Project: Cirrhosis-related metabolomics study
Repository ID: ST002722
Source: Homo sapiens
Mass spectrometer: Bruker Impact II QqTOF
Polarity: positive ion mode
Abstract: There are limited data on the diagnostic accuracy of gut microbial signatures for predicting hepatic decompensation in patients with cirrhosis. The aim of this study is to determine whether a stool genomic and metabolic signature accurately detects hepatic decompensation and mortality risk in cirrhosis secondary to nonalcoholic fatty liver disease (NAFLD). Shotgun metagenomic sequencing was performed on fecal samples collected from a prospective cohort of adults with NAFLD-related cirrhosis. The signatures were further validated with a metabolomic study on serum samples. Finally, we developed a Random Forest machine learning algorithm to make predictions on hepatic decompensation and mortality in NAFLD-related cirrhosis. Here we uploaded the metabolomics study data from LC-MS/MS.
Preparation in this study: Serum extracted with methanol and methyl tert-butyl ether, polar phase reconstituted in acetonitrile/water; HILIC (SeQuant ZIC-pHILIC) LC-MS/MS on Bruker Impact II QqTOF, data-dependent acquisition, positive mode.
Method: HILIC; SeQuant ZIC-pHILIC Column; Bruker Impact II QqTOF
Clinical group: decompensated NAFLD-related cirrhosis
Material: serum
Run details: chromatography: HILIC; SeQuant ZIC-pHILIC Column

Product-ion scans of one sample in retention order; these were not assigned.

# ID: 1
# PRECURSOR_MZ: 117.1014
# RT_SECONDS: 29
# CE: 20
        mz  Rel. Int.
---------------------
   72.0807       1000
$$$$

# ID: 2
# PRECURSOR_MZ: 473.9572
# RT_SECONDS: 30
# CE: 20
        mz  Rel. Int.
---------------------
  464.9541        720
  473.9627       1000
$$$$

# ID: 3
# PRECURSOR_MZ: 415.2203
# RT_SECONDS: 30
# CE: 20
        mz  Rel. Int.
---------------------
  119.0857       1000
$$$$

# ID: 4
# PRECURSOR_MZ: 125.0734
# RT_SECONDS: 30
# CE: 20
        mz  Rel. Int.
---------------------
  125.0717       1000
$$$$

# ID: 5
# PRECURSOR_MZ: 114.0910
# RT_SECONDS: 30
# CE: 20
        mz  Rel. Int.
---------------------
   70.0648       1000
$$$$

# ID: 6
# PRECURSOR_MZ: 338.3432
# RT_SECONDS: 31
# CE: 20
        mz  Rel. Int.
---------------------
   90.0551        940
  338.3431       1000
$$$$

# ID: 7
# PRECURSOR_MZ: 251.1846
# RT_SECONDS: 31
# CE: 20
        mz  Rel. Int.
---------------------
  196.9656        482
  223.9762       1000
  241.9864        650
$$$$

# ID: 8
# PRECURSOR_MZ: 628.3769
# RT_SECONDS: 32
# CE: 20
        mz  Rel. Int.
---------------------
  628.3733       1000
$$$$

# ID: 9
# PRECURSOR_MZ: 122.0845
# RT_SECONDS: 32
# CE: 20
        mz  Rel. Int.
---------------------
  122.0968       1000
$$$$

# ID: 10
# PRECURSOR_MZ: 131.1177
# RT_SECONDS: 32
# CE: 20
        mz  Rel. Int.
---------------------
   86.0965       1000
   89.0703        250
$$$$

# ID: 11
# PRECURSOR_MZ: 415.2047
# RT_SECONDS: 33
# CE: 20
        mz  Rel. Int.
---------------------
  119.0859       1000
  135.0805        294
$$$$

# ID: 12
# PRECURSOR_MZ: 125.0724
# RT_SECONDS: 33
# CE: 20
        mz  Rel. Int.
---------------------
  125.0723       1000
$$$$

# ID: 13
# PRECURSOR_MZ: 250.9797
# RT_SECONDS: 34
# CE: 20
        mz  Rel. Int.
---------------------
  196.9649        742
  223.9768       1000
  241.9867        796
$$$$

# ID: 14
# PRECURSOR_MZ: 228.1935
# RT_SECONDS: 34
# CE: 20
        mz  Rel. Int.
---------------------
   95.0855       1000
$$$$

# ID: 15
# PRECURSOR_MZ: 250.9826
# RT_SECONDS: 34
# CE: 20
        mz  Rel. Int.
---------------------
  196.9649        511
  223.9763       1000
  241.9879        683
  250.9863        577
$$$$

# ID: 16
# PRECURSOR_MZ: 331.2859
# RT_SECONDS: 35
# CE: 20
        mz  Rel. Int.
---------------------
   91.0541       1000
  149.0237        446
$$$$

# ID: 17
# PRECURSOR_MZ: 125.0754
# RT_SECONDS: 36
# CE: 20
        mz  Rel. Int.
---------------------
  125.0719       1000
$$$$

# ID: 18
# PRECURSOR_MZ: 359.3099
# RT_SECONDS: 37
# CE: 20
        mz  Rel. Int.
---------------------
  163.0760       1000
$$$$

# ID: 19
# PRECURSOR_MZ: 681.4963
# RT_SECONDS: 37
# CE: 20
        mz  Rel. Int.
---------------------
  607.3929        205
  608.3999        106
  663.4561       1000
  664.4558        536
  665.4545        134
$$$$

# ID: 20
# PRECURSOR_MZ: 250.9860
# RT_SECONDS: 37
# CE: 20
        mz  Rel. Int.
---------------------
  196.9657        520
  223.9772       1000
  241.9875        694
  250.9872        393
$$$$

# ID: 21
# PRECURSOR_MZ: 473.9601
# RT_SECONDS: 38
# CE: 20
        mz  Rel. Int.
---------------------
  473.9603       1000
$$$$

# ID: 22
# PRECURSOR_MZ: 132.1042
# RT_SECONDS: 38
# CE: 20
        mz  Rel. Int.
---------------------
   86.0963       1000
$$$$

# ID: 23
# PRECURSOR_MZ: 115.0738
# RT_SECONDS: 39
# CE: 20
        mz  Rel. Int.
---------------------
   70.0651        731
   72.0807       1000
$$$$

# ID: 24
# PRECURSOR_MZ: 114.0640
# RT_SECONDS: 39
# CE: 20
        mz  Rel. Int.
---------------------
   70.0647        618
  114.0668       1000
$$$$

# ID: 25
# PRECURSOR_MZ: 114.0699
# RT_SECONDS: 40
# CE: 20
        mz  Rel. Int.
---------------------
   70.0656       1000
  114.0662        817
$$$$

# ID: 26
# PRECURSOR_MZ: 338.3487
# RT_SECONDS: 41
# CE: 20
        mz  Rel. Int.
---------------------
   90.0543        889
  338.3444       1000
$$$$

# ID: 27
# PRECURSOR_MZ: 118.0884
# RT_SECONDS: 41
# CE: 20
        mz  Rel. Int.
---------------------
   72.0805       1000
$$$$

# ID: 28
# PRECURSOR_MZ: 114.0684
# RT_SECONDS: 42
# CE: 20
        mz  Rel. Int.
---------------------
   70.0647       1000
  114.0668        994
$$$$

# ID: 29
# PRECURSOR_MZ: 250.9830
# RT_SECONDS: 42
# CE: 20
        mz  Rel. Int.
---------------------
  196.9662        644
  223.9765       1000
  241.9880        525
  250.9865        577
$$$$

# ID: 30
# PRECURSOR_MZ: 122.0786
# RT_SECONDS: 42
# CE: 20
        mz  Rel. Int.
---------------------
  122.0967       1000
$$$$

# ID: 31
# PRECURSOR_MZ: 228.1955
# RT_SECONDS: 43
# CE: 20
        mz  Rel. Int.
---------------------
   95.0858       1000
$$$$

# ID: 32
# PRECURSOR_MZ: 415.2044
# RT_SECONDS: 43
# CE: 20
        mz  Rel. Int.
---------------------
  119.0859       1000
$$$$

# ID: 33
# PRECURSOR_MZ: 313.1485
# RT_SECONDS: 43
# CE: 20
        mz  Rel. Int.
---------------------
   91.0536       1000
  149.0228        256
  311.2003        311
$$$$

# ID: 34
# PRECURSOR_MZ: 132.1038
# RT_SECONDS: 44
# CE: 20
        mz  Rel. Int.
---------------------
   86.0965       1000
$$$$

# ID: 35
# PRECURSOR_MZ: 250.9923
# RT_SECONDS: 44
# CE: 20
        mz  Rel. Int.
---------------------
  196.9662        428
  223.9755       1000
  241.9881        648
$$$$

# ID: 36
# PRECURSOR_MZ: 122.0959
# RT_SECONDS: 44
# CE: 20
        mz  Rel. Int.
---------------------
  122.0965       1000
$$$$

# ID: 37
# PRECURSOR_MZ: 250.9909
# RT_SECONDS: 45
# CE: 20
        mz  Rel. Int.
---------------------
  196.9668        619
  223.9767       1000
  241.9867        917
$$$$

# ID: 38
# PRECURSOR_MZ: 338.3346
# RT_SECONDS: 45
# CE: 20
        mz  Rel. Int.
---------------------
   90.0547        772
  338.3377       1000
$$$$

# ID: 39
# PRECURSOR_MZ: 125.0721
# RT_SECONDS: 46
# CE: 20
        mz  Rel. Int.
---------------------
  125.0715       1000
$$$$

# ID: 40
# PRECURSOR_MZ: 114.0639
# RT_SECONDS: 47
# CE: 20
        mz  Rel. Int.
---------------------
   70.0646       1000
  114.0675        914
$$$$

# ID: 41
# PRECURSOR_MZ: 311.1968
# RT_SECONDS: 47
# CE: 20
        mz  Rel. Int.
---------------------
   91.0537       1000
  223.1120        267
  311.2013        374
$$$$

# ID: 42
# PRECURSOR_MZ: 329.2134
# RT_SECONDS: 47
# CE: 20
        mz  Rel. Int.
---------------------
   91.0541       1000
  149.0234        455
$$$$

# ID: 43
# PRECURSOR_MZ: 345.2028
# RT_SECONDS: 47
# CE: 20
        mz  Rel. Int.
---------------------
  161.0632       1000
$$$$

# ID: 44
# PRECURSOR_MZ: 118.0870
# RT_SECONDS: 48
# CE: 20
        mz  Rel. Int.
---------------------
   72.0805       1000
$$$$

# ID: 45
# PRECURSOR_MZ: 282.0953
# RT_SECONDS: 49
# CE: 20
        mz  Rel. Int.
---------------------
   73.0279       1000
$$$$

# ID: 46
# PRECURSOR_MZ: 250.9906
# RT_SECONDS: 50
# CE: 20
        mz  Rel. Int.
---------------------
  196.9662        700
  223.9769        810
  241.9868       1000
  250.9880        422
$$$$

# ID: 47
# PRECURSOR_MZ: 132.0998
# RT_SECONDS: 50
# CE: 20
        mz  Rel. Int.
---------------------
   86.0965       1000
   89.0706        365
$$$$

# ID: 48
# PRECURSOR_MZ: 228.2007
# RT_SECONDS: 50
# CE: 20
        mz  Rel. Int.
---------------------
   81.0697        608
   95.0853       1000
  109.1016        524
$$$$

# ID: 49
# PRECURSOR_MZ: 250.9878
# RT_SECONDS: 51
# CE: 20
        mz  Rel. Int.
---------------------
  196.9657        478
  223.9762       1000
  241.9875        917
  250.9882        606
$$$$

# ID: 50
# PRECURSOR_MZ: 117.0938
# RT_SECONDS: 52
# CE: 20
        mz  Rel. Int.
---------------------
   70.0650        429
   72.0805       1000
$$$$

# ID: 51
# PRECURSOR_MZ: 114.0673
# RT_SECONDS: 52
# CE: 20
        mz  Rel. Int.
---------------------
   70.0655       1000
  114.0667        811
$$$$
